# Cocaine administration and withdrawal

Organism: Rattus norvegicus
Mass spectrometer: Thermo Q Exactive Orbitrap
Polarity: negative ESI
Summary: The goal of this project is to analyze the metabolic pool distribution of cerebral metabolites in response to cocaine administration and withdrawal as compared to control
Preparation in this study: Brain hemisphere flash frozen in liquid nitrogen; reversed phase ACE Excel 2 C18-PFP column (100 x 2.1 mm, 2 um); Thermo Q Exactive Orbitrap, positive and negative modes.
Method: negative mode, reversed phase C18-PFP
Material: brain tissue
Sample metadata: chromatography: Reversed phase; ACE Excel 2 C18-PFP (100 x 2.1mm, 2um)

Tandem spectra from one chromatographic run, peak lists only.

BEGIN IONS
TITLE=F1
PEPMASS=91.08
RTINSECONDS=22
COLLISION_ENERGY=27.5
59.03 3
70.90 7
88.88 4
90.87 100
END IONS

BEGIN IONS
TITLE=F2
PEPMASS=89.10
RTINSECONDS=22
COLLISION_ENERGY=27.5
87.95 9
88.94 100
END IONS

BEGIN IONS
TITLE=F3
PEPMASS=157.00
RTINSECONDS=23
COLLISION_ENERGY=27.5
110.98 1
113.05 8
126.87 1
139.06 4
156.99 100
END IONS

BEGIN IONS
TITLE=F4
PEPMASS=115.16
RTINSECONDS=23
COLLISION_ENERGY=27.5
71.00 3
96.91 2
114.92 100
END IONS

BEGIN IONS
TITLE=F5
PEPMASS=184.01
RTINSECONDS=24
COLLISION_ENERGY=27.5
69.01 10
89.04 33
96.90 8
108.95 11
111.30 9
125.11 8
126.90 13
139.07 100
141.06 18
155.43 12
164.97 55
165.90 22
167.01 8
175.53 13
END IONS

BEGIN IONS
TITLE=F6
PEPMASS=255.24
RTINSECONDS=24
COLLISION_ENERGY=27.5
137.11 4
180.06 6
193.23 10
195.34 4
209.16 4
211.21 11
235.91 11
236.91 100
237.82 14
246.10 11
246.76 6
255.27 24
END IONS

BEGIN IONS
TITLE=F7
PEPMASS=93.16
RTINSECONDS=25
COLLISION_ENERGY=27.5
92.98 100
END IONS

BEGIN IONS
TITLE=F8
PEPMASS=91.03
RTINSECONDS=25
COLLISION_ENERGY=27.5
59.05 4
70.96 6
89.01 4
90.95 100
END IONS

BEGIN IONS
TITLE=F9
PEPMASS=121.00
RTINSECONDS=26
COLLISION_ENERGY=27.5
76.98 5
93.07 1
120.91 100
END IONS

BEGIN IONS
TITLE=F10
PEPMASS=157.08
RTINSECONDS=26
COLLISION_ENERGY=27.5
94.86 1
100.93 1
111.08 2
112.84 7
113.96 1
138.94 5
157.14 100
END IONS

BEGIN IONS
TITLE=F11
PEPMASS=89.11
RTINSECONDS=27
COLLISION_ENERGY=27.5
87.95 7
89.04 100
END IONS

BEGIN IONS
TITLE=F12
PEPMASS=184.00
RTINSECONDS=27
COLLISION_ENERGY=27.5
57.02 17
68.90 28
88.85 93
93.13 9
112.81 10
123.07 12
124.97 20
139.09 100
141.14 11
152.91 11
155.04 12
165.01 81
165.92 33
167.24 10
END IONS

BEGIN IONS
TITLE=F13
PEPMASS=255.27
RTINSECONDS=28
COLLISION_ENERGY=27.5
215.22 5
232.42 13
236.78 100
240.11 6
241.19 12
245.46 11
255.33 21
END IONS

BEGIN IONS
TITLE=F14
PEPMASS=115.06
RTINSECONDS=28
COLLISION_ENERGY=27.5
71.05 1
97.08 1
114.95 100
END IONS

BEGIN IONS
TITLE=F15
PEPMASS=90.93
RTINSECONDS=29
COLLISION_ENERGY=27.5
58.85 3
70.91 7
88.99 2
90.87 100
END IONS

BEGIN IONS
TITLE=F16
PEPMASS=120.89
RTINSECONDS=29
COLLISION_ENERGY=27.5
77.08 2
101.11 1
121.00 100
END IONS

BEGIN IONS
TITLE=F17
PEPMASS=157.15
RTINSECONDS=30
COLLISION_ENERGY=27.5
98.82 1
111.10 2
112.17 2
112.96 13
127.93 1
129.10 2
139.16 7
157.04 100
END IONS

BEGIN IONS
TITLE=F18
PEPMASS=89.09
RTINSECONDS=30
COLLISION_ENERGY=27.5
87.98 6
88.97 100
END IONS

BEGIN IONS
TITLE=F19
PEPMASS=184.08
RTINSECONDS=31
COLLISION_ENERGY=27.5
68.90 15
89.15 58
97.11 14
109.05 13
112.97 20
125.10 14
139.04 100
140.06 9
140.94 31
142.05 6
152.98 21
165.03 58
165.94 10
167.02 19
END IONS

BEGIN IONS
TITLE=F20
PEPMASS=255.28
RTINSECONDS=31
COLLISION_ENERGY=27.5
96.94 7
157.14 4
211.03 9
235.95 4
236.95 100
237.81 5
238.54 11
245.79 8
255.05 57
END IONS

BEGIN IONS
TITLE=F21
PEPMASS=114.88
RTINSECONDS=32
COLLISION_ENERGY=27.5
70.91 1
87.11 1
97.11 2
115.05 100
END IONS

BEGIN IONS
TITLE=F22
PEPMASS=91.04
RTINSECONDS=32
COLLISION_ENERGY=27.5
58.95 3
70.98 8
89.02 3
91.00 100
END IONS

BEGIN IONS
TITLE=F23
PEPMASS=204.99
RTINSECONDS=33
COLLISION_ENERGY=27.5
125.00 100
161.09 5
187.05 78
END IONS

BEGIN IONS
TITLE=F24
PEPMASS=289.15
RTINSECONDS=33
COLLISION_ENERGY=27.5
270.97 100
272.06 4
END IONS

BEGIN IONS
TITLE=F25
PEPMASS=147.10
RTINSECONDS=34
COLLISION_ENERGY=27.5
128.93 100
147.04 5
END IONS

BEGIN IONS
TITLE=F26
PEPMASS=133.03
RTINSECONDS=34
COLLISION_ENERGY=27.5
114.97 26
133.00 100
END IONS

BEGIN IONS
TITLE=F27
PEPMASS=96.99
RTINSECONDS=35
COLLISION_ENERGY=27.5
79.01 1
96.96 100
END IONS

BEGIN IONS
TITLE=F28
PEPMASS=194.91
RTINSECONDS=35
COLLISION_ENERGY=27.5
96.90 4
176.89 100
END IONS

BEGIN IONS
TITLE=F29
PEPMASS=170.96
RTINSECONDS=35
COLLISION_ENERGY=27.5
78.88 100
171.02 6
END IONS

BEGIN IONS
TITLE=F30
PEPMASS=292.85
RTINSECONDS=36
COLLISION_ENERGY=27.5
194.88 100
END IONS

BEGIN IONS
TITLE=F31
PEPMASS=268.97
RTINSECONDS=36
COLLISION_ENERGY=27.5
170.95 100
250.98 4
END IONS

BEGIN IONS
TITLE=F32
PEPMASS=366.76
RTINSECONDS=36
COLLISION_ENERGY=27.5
268.93 100
END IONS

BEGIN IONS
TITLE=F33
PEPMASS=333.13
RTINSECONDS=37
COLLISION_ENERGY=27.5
152.96 100
154.04 3
241.01 63
242.05 4
END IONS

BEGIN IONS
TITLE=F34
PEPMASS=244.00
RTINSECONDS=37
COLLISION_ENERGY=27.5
96.91 25
146.08 100
181.30 6
181.90 19
199.56 20
END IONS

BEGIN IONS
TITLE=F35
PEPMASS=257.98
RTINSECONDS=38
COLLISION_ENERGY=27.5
171.11 100
239.06 7
END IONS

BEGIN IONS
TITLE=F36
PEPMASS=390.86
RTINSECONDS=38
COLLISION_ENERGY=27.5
194.95 100
333.15 27
END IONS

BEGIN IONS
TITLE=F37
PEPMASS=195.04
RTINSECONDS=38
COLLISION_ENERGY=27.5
98.94 4
128.90 100
159.01 18
176.95 41
END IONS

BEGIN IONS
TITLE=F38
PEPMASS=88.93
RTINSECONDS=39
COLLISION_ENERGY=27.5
88.13 17
89.01 100
END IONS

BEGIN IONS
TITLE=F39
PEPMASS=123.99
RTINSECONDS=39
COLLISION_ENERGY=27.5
123.95 100
END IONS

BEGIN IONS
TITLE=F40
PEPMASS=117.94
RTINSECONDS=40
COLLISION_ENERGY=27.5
72.92 1
74.08 5
118.05 100
END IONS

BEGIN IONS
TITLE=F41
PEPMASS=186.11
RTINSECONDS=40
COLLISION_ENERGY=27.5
91.05 20
91.96 25
92.92 17
116.01 15
118.03 19
121.90 12
123.03 19
124.00 47
146.20 15
147.04 50
148.10 40
166.05 34
167.02 100
168.05 39
END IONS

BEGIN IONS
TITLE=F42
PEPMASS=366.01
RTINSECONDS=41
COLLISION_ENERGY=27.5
142.98 6
179.00 100
185.02 18
186.03 40
216.19 6
246.15 6
275.35 7
276.11 13
279.80 12
280.89 7
306.01 7
320.96 8
347.30 6
348.08 9
END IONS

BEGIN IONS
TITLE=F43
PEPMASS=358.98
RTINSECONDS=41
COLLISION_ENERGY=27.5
171.04 16
178.99 29
220.89 31
238.95 15
242.13 37
272.98 48
273.88 100
274.89 48
288.86 15
296.93 14
303.11 11
314.24 9
315.05 34
341.00 13
END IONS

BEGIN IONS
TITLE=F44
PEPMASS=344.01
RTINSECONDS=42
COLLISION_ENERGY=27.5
164.13 100
END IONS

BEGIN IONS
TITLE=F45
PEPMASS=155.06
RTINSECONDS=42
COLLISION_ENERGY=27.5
108.99 72
136.09 5
136.96 16
154.99 100
END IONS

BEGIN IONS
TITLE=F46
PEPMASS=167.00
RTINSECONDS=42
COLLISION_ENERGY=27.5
122.98 1
123.96 32
166.93 100
END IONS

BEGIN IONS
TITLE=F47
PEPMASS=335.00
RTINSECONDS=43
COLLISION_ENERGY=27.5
167.11 100
END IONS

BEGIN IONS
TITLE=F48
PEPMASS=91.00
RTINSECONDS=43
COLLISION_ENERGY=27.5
59.08 2
71.05 3
88.97 2
91.08 100
END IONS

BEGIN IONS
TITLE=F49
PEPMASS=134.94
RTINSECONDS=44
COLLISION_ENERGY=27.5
90.97 100
135.02 6
END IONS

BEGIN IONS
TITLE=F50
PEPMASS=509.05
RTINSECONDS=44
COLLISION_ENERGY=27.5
167.02 100
END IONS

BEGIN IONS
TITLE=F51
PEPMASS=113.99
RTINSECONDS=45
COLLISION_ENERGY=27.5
114.08 100
END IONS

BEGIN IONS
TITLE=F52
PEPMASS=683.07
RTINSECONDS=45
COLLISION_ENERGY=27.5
221.07 5
281.07 4
323.09 4
340.91 100
502.54 5
503.21 5
604.84 3
622.96 15
END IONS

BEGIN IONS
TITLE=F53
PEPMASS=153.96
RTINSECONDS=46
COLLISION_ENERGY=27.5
93.01 1
108.94 1
110.11 1
136.02 10
136.98 9
154.08 100
END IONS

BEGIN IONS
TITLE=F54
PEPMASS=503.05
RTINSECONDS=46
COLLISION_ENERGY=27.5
179.03 12
221.06 22
262.94 13
280.33 5
280.97 24
425.15 100
443.01 4
467.05 5
484.90 70
END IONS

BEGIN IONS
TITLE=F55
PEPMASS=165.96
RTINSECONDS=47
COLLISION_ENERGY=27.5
92.97 1
102.02 3
106.95 7
121.10 2
123.88 18
146.97 1
148.96 2
165.96 100
END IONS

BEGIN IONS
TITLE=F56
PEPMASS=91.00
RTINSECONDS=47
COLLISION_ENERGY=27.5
59.03 4
71.04 6
88.97 3
90.95 100
END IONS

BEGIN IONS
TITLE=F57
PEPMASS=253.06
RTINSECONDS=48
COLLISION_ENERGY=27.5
86.95 6
88.95 26
90.96 9
100.97 35
113.02 27
118.94 31
130.98 13
143.02 38
148.98 7
150.95 11
160.90 48
178.91 100
END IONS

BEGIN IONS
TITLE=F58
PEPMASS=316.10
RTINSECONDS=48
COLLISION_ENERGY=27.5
153.97 40
225.97 100
268.04 15
298.01 3
END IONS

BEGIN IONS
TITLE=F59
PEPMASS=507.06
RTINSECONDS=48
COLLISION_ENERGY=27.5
253.02 100
END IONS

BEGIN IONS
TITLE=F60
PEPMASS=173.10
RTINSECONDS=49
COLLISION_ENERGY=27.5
129.11 3
130.95 100
155.00 6
172.99 23
END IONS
